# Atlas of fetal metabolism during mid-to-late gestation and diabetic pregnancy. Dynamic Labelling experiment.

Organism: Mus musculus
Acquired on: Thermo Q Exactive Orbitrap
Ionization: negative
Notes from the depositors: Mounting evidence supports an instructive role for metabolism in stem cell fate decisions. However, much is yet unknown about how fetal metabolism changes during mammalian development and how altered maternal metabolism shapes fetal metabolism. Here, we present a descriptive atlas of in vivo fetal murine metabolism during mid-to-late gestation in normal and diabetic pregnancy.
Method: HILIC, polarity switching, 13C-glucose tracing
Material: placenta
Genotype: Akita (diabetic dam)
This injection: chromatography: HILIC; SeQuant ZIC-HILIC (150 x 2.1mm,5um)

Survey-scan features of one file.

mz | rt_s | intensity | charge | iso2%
127.0384 | 1371 | 2.4e4 | - | -
141.0653 | 1371 | 2.3e4 | - | -
139.0132 | 1371 | 2.3e4 | - | -
188.0562 | 1371 | 2.2e4 | - | -
190.0719 | 1371 | 2.1e4 | - | -
232.0825 | 1371 | 2.1e4 | - | -
217.0716 | 1371 | 2.1e4 | - | -
85.0392 | 1371 | 2.0e4 | - | -
189.0403 | 1371 | 2.0e4 | - | -
104.0238 | 1371 | 2.0e4 | - | -
200.0562 | 1371 | 2.0e4 | - | -
185.0451 | 1371 | 1.9e4 | - | -
84.0188 | 1371 | 1.9e4 | - | -
110.0707 | 1371 | 1.8e4 | - | -
164.0813 | 1371 | 1.8e4 | - | -
165.0765 | 1371 | 1.5e4 | - | -
206.0556 | 1371 | 1.3e4 | - | -
685.7713 | 1375 | 1.9e5 | - | -
579.8074 | 1375 | 1.9e5 | - | -
107.0347 | 1375 | 1.7e5 | - | -
738.7535 | 1375 | 1.5e5 | - | -
771.7392 | 1375 | 1.3e5 | - | -
80.9636 | 1375 | 1.3e5 | - | -
134.9839 | 1375 | 1.1e5 | - | -
791.7356 | 1375 | 1.0e5 | - | -
897.6995 | 1375 | 9.7e4 | - | -
118.0394 | 1375 | 9.4e4 | - | -
72.0076 | 1375 | 6.8e4 | - | -
526.8258 | 1375 | 5.7e4 | - | -
950.6800 | 1375 | 5.5e4 | - | -
908.7000 | 1375 | 5.4e4 | - | -
135.0547 | 1375 | 4.8e4 | - | -
115.0497 | 1375 | 4.6e4 | - | -
144.0551 | 1375 | 4.5e4 | - | -
147.0660 | 1375 | 4.5e4 | - | -
177.0766 | 1375 | 4.1e4 | - | -
983.6662 | 1375 | 3.8e4 | - | -
122.9612 | 1375 | 3.6e4 | - | -
214.0720 | 1375 | 3.4e4 | - | -
87.0548 | 1375 | 2.6e4 | - | -
115.0285 | 1375 | 1.7e4 | - | -
178.9738 | 1375 | 1.5e4 | - | -
149.0591 | 1375 | 1.5e4 | - | -
154.0493 | 1375 | 1.4e4 | - | -
120.0551 | 1378 | 1.5e5 | - | -
291.1986 | 1378 | 1.3e5 | - | -
266.9278 | 1378 | 1.2e5 | - | -
200.9558 | 1378 | 1.2e5 | - | -
202.9510 | 1378 | 1.2e5 | - | -
240.9483 | 1378 | 9.0e4 | - | -
272.8820 | 1378 | 8.0e4 | - | -
156.9067 | 1378 | 8.0e4 | - | -
94.9755 | 1378 | 6.9e4 | - | -
299.2577 | 1378 | 6.8e4 | - | -
82.9731 | 1378 | 6.7e4 | - | -
297.2421 | 1378 | 6.6e4 | - | -
277.1829 | 1378 | 4.3e4 | - | -
228.9420 | 1378 | 4.3e4 | - | -
146.0707 | 1378 | 3.3e4 | - | -
204.9690 | 1378 | 2.9e4 | - | -
188.9463 | 1378 | 2.9e4 | - | -
404.8700 | 1378 | 2.7e4 | - | -
340.9073 | 1378 | 2.6e4 | - | -
122.9697 | 1378 | 2.4e4 | - | -
346.9122 | 1378 | 1.8e4 | - | -
135.0660 | 1378 | 1.6e4 | - | -
113.0228 | 1378 | 1.5e4 | - | -
377.9809 | 1381 | 1.9e5 | - | -
96.9832 | 1381 | 1.8e5 | - | -
292.1905 | 1381 | 1.8e5 | - | -
221.1532 | 1381 | 1.8e5 | - | -
176.9401 | 1381 | 1.7e5 | - | -
78.9653 | 1381 | 1.6e5 | - | -
94.9823 | 1381 | 1.5e5 | - | -
269.2473 | 1381 | 1.5e5 | - | -
290.0278 | 1381 | 1.3e5 | - | -
98.9503 | 1381 | 1.1e5 | - | -
232.9232 | 1381 | 1.1e5 | - | -
173.9559 | 1381 | 1.0e5 | - | -
207.1375 | 1381 | 9.6e4 | - | -
381.2011 | 1381 | 8.9e4 | - | -
260.1280 | 1381 | 8.5e4 | - | -
272.0174 | 1381 | 8.2e4 | - | -
94.9819 | 1381 | 7.8e4 | - | -
434.8529 | 1381 | 7.7e4 | - | -
155.9452 | 1381 | 7.6e4 | - | -
79.9554 | 1381 | 6.7e4 | - | -
100.0000 | 1381 | 6.5e4 | - | -
351.1908 | 1381 | 5.4e4 | - | -
174.9530 | 1381 | 5.3e4 | - | -
368.8818 | 1381 | 5.3e4 | - | -
540.8166 | 1381 | 4.7e4 | - | -
156.9424 | 1381 | 4.7e4 | - | -
250.0353 | 1381 | 4.7e4 | - | -
216.9328 | 1381 | 4.5e4 | - | -
300.9153 | 1381 | 4.3e4 | - | -
474.8457 | 1381 | 4.1e4 | - | -
351.8881 | 1381 | 3.7e4 | - | -
331.8921 | 1381 | 3.1e4 | - | -
308.9713 | 1381 | 2.9e4 | - | -
224.9145 | 1381 | 1.9e4 | - | -
170.1169 | 1385 | 1.8e5 | - | -
226.1797 | 1385 | 1.7e5 | - | -
109.9404 | 1385 | 1.5e5 | - | -
114.9346 | 1385 | 1.4e5 | - | -
220.1453 | 1385 | 1.3e5 | - | -
139.9364 | 1385 | 1.2e5 | - | -
133.0642 | 1385 | 9.8e4 | - | -
186.1119 | 1385 | 7.3e4 | - | -
94.9762 | 1385 | 6.8e4 | - | -
235.1689 | 1385 | 6.6e4 | - | -
111.9358 | 1385 | 6.4e4 | - | -
116.9328 | 1385 | 6.2e4 | - | -
167.0521 | 1385 | 3.1e4 | - | -
646.7806 | 1385 | 2.3e4 | - | -
223.1325 | 1385 | 2.0e4 | - | -
160.9632 | 1385 | 1.6e4 | - | -
235.1801 | 1388 | 1.5e5 | - | -
331.2659 | 1388 | 1.3e5 | - | -
254.2477 | 1388 | 6.2e4 | - | -
280.2633 | 1388 | 5.0e4 | - | -
236.1642 | 1388 | 4.7e4 | - | -
108.0201 | 1388 | 4.0e4 | - | -
126.9034 | 1388 | 3.6e4 | - | -
306.9201 | 1391 | 7.7e4 | - | -
372.8913 | 1391 | 5.3e4 | - | -
163.0384 | 1391 | 1.3e4 | - | -
116.0782 | 1391 | 1.2e4 | - | -
163.1111 | 1394 | 1.2e5 | - | -
183.0799 | 1394 | 2.9e4 | - | -
264.1590 | 1394 | 9.1e3 | - | -
178.0528 | 1398 | 3.4e4 | - | -
208.0964 | 1398 | 1.3e4 | - | -
333.8970 | 1398 | 9.7e3 | - | -
122.9613 | 1401 | 2.5e4 | - | -
199.9536 | 1401 | 1.0e4 | - | -
743.2529 | 1401 | 9.9e3 | - | -
185.9630 | 1401 | 9.6e3 | - | -
183.0233 | 1401 | 8.9e3 | - | -
147.9611 | 1401 | 8.9e3 | - | -
187.0597 | 1405 | 1.6e4 | - | -
133.9900 | 1405 | 1.4e4 | - | -
152.0370 | 1408 | 3.8e4 | - | -
838.0517 | 1408 | 1.5e4 | - | -
860.0424 | 1408 | 1.4e4 | - | -
166.0163 | 1408 | 1.3e4 | - | -
461.1577 | 1408 | 1.1e4 | - | -
91.6372 | 1408 | 1.0e4 | - | -
120.9948 | 1412 | 5.3e4 | - | -
466.9657 | 1412 | 1.0e4 | - | -
122.0312 | 1412 | 8.3e3 | - | -
683.4360 | 1415 | 1.2e4 | - | -
105.0541 | 1415 | 1.2e4 | - | -
180.0320 | 1419 | 6.6e4 | - | -
833.2749 | 1419 | 1.4e4 | - | -
732.0884 | 1419 | 1.0e4 | - | -
405.0283 | 1426 | 1.5e4 | - | -
259.1052 | 1426 | 1.1e4 | - | -
94.9820 | 1429 | 1.5e4 | - | -
840.6965 | 1429 | 1.0e4 | - | -
153.0904 | 1429 | 1.0e4 | - | -
403.0280 | 1433 | 2.1e4 | - | -
155.0890 | 1436 | 1.2e4 | - | -
215.0911 | 1436 | 1.2e4 | - | -
210.0791 | 1436 | 1.1e4 | - | -
223.1073 | 1436 | 1.1e4 | - | -
124.0057 | 1443 | 1.9e4 | - | -
248.9720 | 1443 | 1.3e4 | - | -
562.7963 | 1443 | 1.0e4 | - | -
113.0228 | 1443 | 8.1e3 | - | -
119.0333 | 1447 | 1.7e4 | - | -
88.0469 | 1447 | 1.0e4 | - | -
295.4038 | 1447 | 9.1e3 | - | -
264.1592 | 1447 | 8.1e3 | - | -
282.2506 | 1450 | 1.4e4 | - | -
221.1168 | 1450 | 9.7e3 | - | -
172.1407 | 1450 | 9.1e3 | - | -
243.0860 | 1450 | 8.1e3 | - | -
241.1794 | 1453 | 6.7e3 | - | -
193.0490 | 1457 | 9.3e3 | - | -
257.2382 | 1457 | 9.1e3 | - | -
72.0075 | 1457 | 9.0e3 | - | -
100.9875 | 1457 | 7.5e3 | - | -
135.0659 | 1460 | 9.2e3 | - | -
228.9424 | 1464 | 2.2e4 | - | -
116.9192 | 1464 | 1.2e4 | - | -
125.0591 | 1464 | 1.1e4 | - | -
403.1830 | 1464 | 8.8e3 | - | -
103.0385 | 1464 | 8.3e3 | - | -
215.1638 | 1464 | 8.0e3 | - | -
135.0798 | 1464 | 7.2e3 | - | -
147.0659 | 1467 | 1.0e4 | - | -
187.1324 | 1467 | 8.0e3 | - | -
330.1696 | 1471 | 1.2e4 | - | -
801.8369 | 1471 | 1.0e4 | - | -
334.9157 | 1471 | 9.1e3 | - | -
213.1480 | 1474 | 1.5e4 | - | -
169.1217 | 1477 | 1.1e4 | - | -
155.0333 | 1477 | 1.0e4 | - | -
225.0754 | 1477 | 8.9e3 | - | -
270.9776 | 1481 | 1.1e4 | - | -
522.8033 | 1481 | 1.0e4 | - | -
253.0852 | 1481 | 8.3e3 | - | -
207.1376 | 1485 | 1.1e4 | - | -
902.1989 | 1488 | 1.5e4 | - | -
266.1500 | 1488 | 8.5e3 | - | -
145.0853 | 1488 | 8.5e3 | - | -
173.1167 | 1491 | 1.2e4 | - | -
461.1579 | 1491 | 8.6e3 | - | -
375.8676 | 1495 | 1.3e4 | - | -
298.1549 | 1495 | 1.1e4 | - | -
381.0249 | 1495 | 1.0e4 | - | -
105.0541 | 1495 | 8.7e3 | - | -
946.6610 | 1495 | 8.4e3 | - | -
187.1323 | 1495 | 8.3e3 | - | -
94.9820 | 1498 | 1.3e4 | - | -
138.0656 | 1498 | 1.1e4 | - | -
799.7236 | 1498 | 9.4e3 | - | -
313.1631 | 1498 | 8.9e3 | - | -
253.1432 | 1498 | 8.3e3 | - | -
355.8711 | 1498 | 7.6e3 | - | -
129.0177 | 1502 | 1.2e4 | - | -
191.1061 | 1502 | 1.2e4 | - | -
315.0535 | 1502 | 9.1e3 | - | -
113.0228 | 1502 | 8.4e3 | - | -
97.0392 | 1502 | 8.4e3 | - | -
327.1788 | 1505 | 1.1e4 | - | -
620.7800 | 1505 | 1.1e4 | - | -
341.1775 | 1505 | 9.5e3 | - | -
895.6966 | 1505 | 7.7e3 | - | -
188.9464 | 1509 | 1.8e4 | - | -
257.2382 | 1509 | 8.9e3 | - | -
162.9515 | 1512 | 2.3e4 | - | -
155.0333 | 1512 | 1.1e4 | - | -
96.9911 | 1512 | 8.9e3 | - | -
224.0913 | 1515 | 9.7e3 | - | -
223.1325 | 1515 | 8.5e3 | - | -
262.1437 | 1519 | 1.3e4 | - | -
149.0591 | 1519 | 1.2e4 | - | -
587.7949 | 1519 | 1.2e4 | - | -
548.8260 | 1519 | 1.0e4 | - | -
248.9720 | 1519 | 9.6e3 | - | -
210.0791 | 1519 | 9.5e3 | - | -
147.9611 | 1519 | 8.1e3 | - | -
188.9466 | 1522 | 2.2e4 | - | -
400.8934 | 1522 | 1.4e4 | - | -
294.9197 | 1522 | 1.2e4 | - | -
169.1217 | 1526 | 8.7e3 | - | -
234.1566 | 1526 | 8.4e3 | - | -
241.0706 | 1529 | 1.4e4 | - | -
100.0388 | 1529 | 1.1e4 | - | -
293.8973 | 1529 | 8.6e3 | - | -
210.1120 | 1532 | 1.1e4 | - | -
461.1577 | 1532 | 1.1e4 | - | -
159.1009 | 1532 | 1.0e4 | - | -
185.0439 | 1536 | 1.2e4 | - | -
886.2569 | 1536 | 1.1e4 | - | -
468.8528 | 1536 | 1.1e4 | - | -
205.0053 | 1536 | 1.0e4 | - | -
201.1115 | 1536 | 8.5e3 | - | -
720.7618 | 1536 | 8.4e3 | - | -
305.9182 | 1539 | 1.1e4 | - | -
310.9336 | 1539 | 1.1e4 | - | -
466.9656 | 1539 | 9.3e3 | - | -
866.2603 | 1543 | 1.2e4 | - | -
133.0503 | 1543 | 1.1e4 | - | -
188.9462 | 1546 | 2.2e4 | - | -
162.9676 | 1546 | 1.2e4 | - | -
122.9720 | 1546 | 9.5e3 | - | -
236.1233 | 1546 | 8.2e3 | - | -
188.9286 | 1553 | 2.6e4 | - | -
91.6373 | 1553 | 1.6e4 | - | -
355.8710 | 1553 | 1.4e4 | - | -
140.9840 | 1553 | 9.0e3 | - | -
845.7197 | 1557 | 1.1e4 | - | -
241.0707 | 1557 | 9.5e3 | - | -
498.8512 | 1560 | 8.4e3 | - | -
294.8847 | 1563 | 1.5e4 | - | -
295.4039 | 1563 | 1.3e4 | - | -
673.7623 | 1563 | 1.2e4 | - | -
259.1052 | 1563 | 1.1e4 | - | -
342.9108 | 1563 | 1.1e4 | - | -
340.2016 | 1563 | 1.0e4 | - | -
100.9243 | 1567 | 1.3e4 | - | -
648.1148 | 1567 | 1.2e4 | - | -
922.1956 | 1570 | 1.5e4 | - | -
166.0467 | 1570 | 1.4e4 | - | -
270.9777 | 1570 | 1.4e4 | - | -
334.8778 | 1570 | 1.3e4 | - | -
417.8597 | 1570 | 1.2e4 | - | -
789.7343 | 1570 | 1.1e4 | - | -
825.0560 | 1570 | 1.0e4 | - | -
205.0053 | 1570 | 9.2e3 | - | -
720.7620 | 1574 | 1.1e4 | - | -
270.9273 | 1574 | 1.1e4 | - | -
315.0537 | 1574 | 9.7e3 | - | -
155.0890 | 1574 | 9.5e3 | - | -
172.1408 | 1577 | 1.0e4 | - | -
298.1548 | 1577 | 9.6e3 | - | -
166.0469 | 1581 | 1.1e4 | - | -
714.7494 | 1581 | 1.1e4 | - | -
95.0235 | 1581 | 1.1e4 | - | -
334.9152 | 1584 | 1.3e4 | - | -
562.7963 | 1584 | 1.2e4 | - | -
898.7007 | 1584 | 9.2e3 | - | -
944.0156 | 1588 | 1.7e4 | - | -
400.8934 | 1588 | 1.5e4 | - | -
878.7034 | 1588 | 1.5e4 | - | -
845.7200 | 1588 | 1.2e4 | - | -
124.0057 | 1588 | 1.0e4 | - | -
803.0660 | 1588 | 1.0e4 | - | -
226.1799 | 1588 | 9.3e3 | - | -
255.9415 | 1591 | 1.5e4 | - | -
620.7803 | 1591 | 1.3e4 | - | -
746.7413 | 1591 | 9.9e3 | - | -
188.9462 | 1594 | 2.3e4 | - | -
105.0542 | 1594 | 1.1e4 | - | -
840.6962 | 1594 | 1.1e4 | - | -
141.0541 | 1594 | 1.0e4 | - | -
162.9527 | 1598 | 1.8e4 | - | -
955.1799 | 1598 | 1.0e4 | - | -
922.1959 | 1601 | 1.2e4 | - | -
72.0075 | 1601 | 1.0e4 | - | -
402.8820 | 1601 | 9.5e3 | - | -
548.8261 | 1605 | 1.3e4 | - | -
253.0852 | 1605 | 1.3e4 | - | -
125.0591 | 1605 | 9.6e3 | - | -
92.0239 | 1608 | 1.6e4 | - | -
208.0964 | 1608 | 1.2e4 | - | -
88.0388 | 1608 | 1.2e4 | - | -
860.3776 | 1608 | 9.8e3 | - | -
264.1591 | 1608 | 8.9e3 | - | -
120.9707 | 1608 | 8.8e3 | - | -
205.0054 | 1612 | 9.5e3 | - | -
763.2499 | 1615 | 1.4e4 | - | -
587.7944 | 1615 | 1.4e4 | - | -
661.4456 | 1615 | 8.9e3 | - | -
966.0063 | 1618 | 1.8e4 | - | -
799.7230 | 1618 | 1.2e4 | - | -
351.1910 | 1618 | 1.2e4 | - | -
984.1677 | 1618 | 1.1e4 | - | -
188.9463 | 1622 | 2.2e4 | - | -
122.9720 | 1622 | 1.1e4 | - | -
100.0388 | 1622 | 1.0e4 | - | -
140.9840 | 1622 | 9.7e3 | - | -
188.9287 | 1625 | 2.8e4 | - | -
162.9527 | 1625 | 1.6e4 | - | -
158.9870 | 1625 | 1.1e4 | - | -
295.4039 | 1625 | 9.7e3 | - | -
210.1120 | 1625 | 9.2e3 | - | -
100.9806 | 1628 | 1.3e4 | - | -
141.0540 | 1632 | 1.0e4 | - | -
215.0910 | 1632 | 1.0e4 | - | -
234.1566 | 1632 | 9.4e3 | - | -
820.7145 | 1639 | 1.4e4 | - | -
184.1077 | 1639 | 9.4e3 | - | -
136.9468 | 1639 | 8.5e3 | - | -
381.0248 | 1642 | 9.2e3 | - | -
140.9320 | 1646 | 1.1e4 | - | -
92.0238 | 1656 | 1.3e4 | - | -
122.0343 | 1656 | 9.2e3 | - | -
124.0500 | 1663 | 1.1e4 | - | -
